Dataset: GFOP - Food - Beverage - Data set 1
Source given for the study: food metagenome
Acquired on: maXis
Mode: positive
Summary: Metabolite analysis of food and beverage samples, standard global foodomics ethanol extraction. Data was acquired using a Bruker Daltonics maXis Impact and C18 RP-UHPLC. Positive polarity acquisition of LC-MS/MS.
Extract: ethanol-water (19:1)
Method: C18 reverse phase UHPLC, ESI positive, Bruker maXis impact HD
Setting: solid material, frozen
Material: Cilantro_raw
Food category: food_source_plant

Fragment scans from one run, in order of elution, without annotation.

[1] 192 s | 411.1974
409.1845 (100), 411.1974 (23)

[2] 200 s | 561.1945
202.0582 (7), 351.1033 (8), 365.1263 (11), 399.1443 (17), 400.1454 (6), 561.1945 (100)

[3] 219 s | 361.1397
111.0451 (27), 137.0591 (7), 139.1130 (5), 148.0379 (10), 163.1111 (11), 166.0895 (6), 181.1223 (100), 182.1251 (6), 190.0511 (8), 199.1327 (9)

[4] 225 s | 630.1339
219.0170 (14), 303.0495 (100), 304.0517 (13), 325.0339 (10), 331.0997 (53), 334.0612 (34), 377.0174 (19), 395.0267 (31), 419.0279 (20), 476.0789 (15)

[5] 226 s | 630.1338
219.0167 (15), 303.0494 (100), 304.0514 (17), 325.0325 (16), 331.0997 (67), 334.0616 (35), 377.0177 (17), 395.0296 (32), 419.0282 (17), 503.0495 (15)

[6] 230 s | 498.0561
203.0720 (12), 231.0645 (19), 303.0501 (100), 304.0550 (17), 325.0327 (16), 377.0179 (27), 378.0233 (5), 395.0277 (47), 396.0293 (12), 453.2177 (5)

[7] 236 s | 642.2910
107.0508 (7), 452.2326 (7), 602.0284 (5), 624.2836 (21), 625.2849 (12), 640.2697 (24), 642.2881 (100)

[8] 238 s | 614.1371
287.0561 (43), 303.0497 (90), 304.0499 (23), 309.0393 (21), 326.0647 (16), 331.0989 (100), 379.0321 (41), 381.0329 (14), 460.0856 (19), 487.0561 (14)

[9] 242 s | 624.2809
477.9885 (4), 540.0059 (11), 622.0284 (100), 624.2805 (36)

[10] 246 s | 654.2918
136.1104 (9), 301.1190 (6), 337.1061 (11), 652.2779 (9), 654.2905 (100)

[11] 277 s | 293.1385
173.0593 (8), 175.0738 (4), 191.0683 (10), 203.0695 (37), 204.0716 (6), 221.0803 (100), 222.0840 (11), 257.1147 (6)

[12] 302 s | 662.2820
287.1382 (13), 299.1375 (21), 329.1486 (11), 341.1485 (9), 432.1913 (17), 494.2276 (100), 495.2293 (30), 520.2067 (33), 521.2139 (17), 622.0295 (9)

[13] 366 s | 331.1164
149.0589 (18), 172.0484 (6), 175.0760 (4), 185.0553 (7), 188.0451 (33), 189.0459 (8), 203.0684 (100), 204.0737 (10), 231.0647 (20), 232.0654 (4)

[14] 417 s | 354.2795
212.1054 (4), 310.2491 (17), 311.2562 (3), 354.2790 (100)

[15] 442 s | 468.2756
310.2507 (8), 378.2408 (34), 379.2474 (10), 394.2380 (100), 395.2413 (29), 420.2477 (10), 422.2698 (8), 450.2669 (25), 466.5363 (21), 468.2741 (52)

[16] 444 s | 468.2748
310.2555 (6), 378.2425 (25), 379.2443 (8), 394.2383 (100), 395.2405 (25), 396.2466 (8), 420.2521 (11), 450.2628 (13), 466.5344 (20), 468.2728 (39)

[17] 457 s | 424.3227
310.2546 (30), 311.2530 (11), 324.3225 (5), 424.3208 (100)

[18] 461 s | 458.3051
103.0542 (5), 105.0696 (1), 107.0483 (4), 131.0502 (6), 169.0869 (1), 240.1050 (1), 310.2525 (24), 311.2570 (6), 458.3058 (100)

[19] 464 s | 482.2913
324.2664 (7), 392.2651 (15), 393.2696 (8), 408.2536 (100), 409.2562 (32), 434.2711 (15), 464.2850 (12), 465.2799 (7), 480.5133 (4), 482.2919 (48)

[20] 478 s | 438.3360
324.2683 (22), 438.3368 (100)

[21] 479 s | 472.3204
103.0519 (3), 107.0494 (2), 131.0492 (5), 132.0821 (2), 324.2240 (2), 324.2675 (21), 325.2759 (3), 472.3219 (100)

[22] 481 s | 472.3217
103.0535 (3), 107.0499 (4), 131.0489 (6), 324.2674 (22), 325.2733 (3), 472.3210 (100)

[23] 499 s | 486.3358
107.0523 (2), 131.0496 (3), 338.2840 (15), 339.2886 (3), 486.3377 (100)

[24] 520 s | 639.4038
475.2794 (4), 489.2957 (5), 533.3220 (3), 534.3270 (2), 547.3431 (6), 548.3413 (3), 581.3583 (39), 582.3644 (12), 583.3636 (2), 639.4031 (100)

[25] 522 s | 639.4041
475.2787 (2), 489.2926 (5), 490.2979 (2), 533.3271 (4), 547.3383 (5), 581.3580 (36), 582.3625 (12), 621.3864 (3), 637.3815 (2), 639.4019 (100)

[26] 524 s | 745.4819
148.9970 (100), 184.0728 (77), 597.4858 (20), 599.5049 (19), 601.5183 (54), 602.5231 (20), 603.5341 (22), 619.4708 (41), 623.5051 (28), 745.4751 (66)

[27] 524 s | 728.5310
183.0405 (8), 184.0728 (7), 263.2355 (6), 337.2735 (9), 339.2871 (11), 599.5001 (16), 600.5028 (8), 601.5196 (100), 602.5222 (37), 603.5283 (8)

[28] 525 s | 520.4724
198.1119 (5), 220.2075 (6), 310.2711 (5), 476.4467 (100), 477.4492 (42), 478.4543 (7), 520.4702 (68)

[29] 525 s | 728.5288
183.0414 (10), 184.0733 (6), 263.2377 (9), 265.2547 (6), 339.2876 (9), 599.5007 (21), 600.5076 (8), 601.5181 (100), 602.5239 (44), 603.5235 (9)

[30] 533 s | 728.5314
183.0416 (9), 184.0715 (32), 263.2368 (7), 265.2520 (6), 339.2906 (9), 599.5002 (19), 600.5068 (9), 601.5197 (100), 602.5212 (40), 603.5234 (7)
